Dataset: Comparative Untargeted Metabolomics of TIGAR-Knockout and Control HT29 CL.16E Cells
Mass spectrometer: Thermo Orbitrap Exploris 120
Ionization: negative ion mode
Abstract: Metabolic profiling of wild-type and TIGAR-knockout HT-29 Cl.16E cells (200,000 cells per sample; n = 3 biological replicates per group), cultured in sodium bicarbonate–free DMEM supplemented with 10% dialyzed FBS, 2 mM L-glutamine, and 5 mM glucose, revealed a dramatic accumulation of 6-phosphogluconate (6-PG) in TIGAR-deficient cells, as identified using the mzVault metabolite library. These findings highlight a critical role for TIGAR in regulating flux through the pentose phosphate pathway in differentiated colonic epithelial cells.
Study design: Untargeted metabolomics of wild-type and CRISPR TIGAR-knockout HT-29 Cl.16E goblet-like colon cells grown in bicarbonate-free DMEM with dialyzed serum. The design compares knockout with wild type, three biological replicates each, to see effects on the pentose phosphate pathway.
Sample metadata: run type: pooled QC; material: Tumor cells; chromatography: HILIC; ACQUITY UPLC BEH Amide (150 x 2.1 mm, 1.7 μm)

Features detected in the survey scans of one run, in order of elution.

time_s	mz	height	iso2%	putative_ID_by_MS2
313	281.058	7.5e5	-
313	394.056	7.3e5	-
313	286.050	8.4e5	-
313	274.105	7.8e5	-
314	303.084	3.5e6	2
314	272.089	2.5e6	2
314	153.991	9.2e5	-	C2H5NO5P-
315	168.991	5.3e6	-
315	174.947	1.9e6	-
315	228.958	1.4e6	-
315	246.968	1.3e6	-
315	324.946	1.2e6	6
315	338.988	1.9e6	-
315	268.916	9.0e5	-
315	297.004	8.5e5	-
315	227.067	7.7e5	-
315	253.014	7.3e5	6
316	171.006	2.9e6	-
316	266.958	2.2e6	4
316	282.558	2.0e6	-
316	321.088	1.1e7	4
316	326.925	8.6e5	5
317	388.055	2.2e6	4
317	258.039	1.8e6	-
317	322.045	8.4e5	-
317	252.915	5.4e6	-
317	387.035	3.2e6	4
317	271.057	2.1e6	2
317	289.068	1.1e6	-
318	174.937	1.1e7	7
318	212.981	9.6e5	-	C4H6O8P-
318	156.927	1.1e6	-
318	194.928	1.6e7	10
318	216.910	1.6e6	-
318	236.884	6.8e5	-
319	326.979	1.8e6	5
320	377.113	1.1e7	4
320	353.077	4.4e6	4
320	282.020	2.9e6	-
320	335.026	1.3e6	-
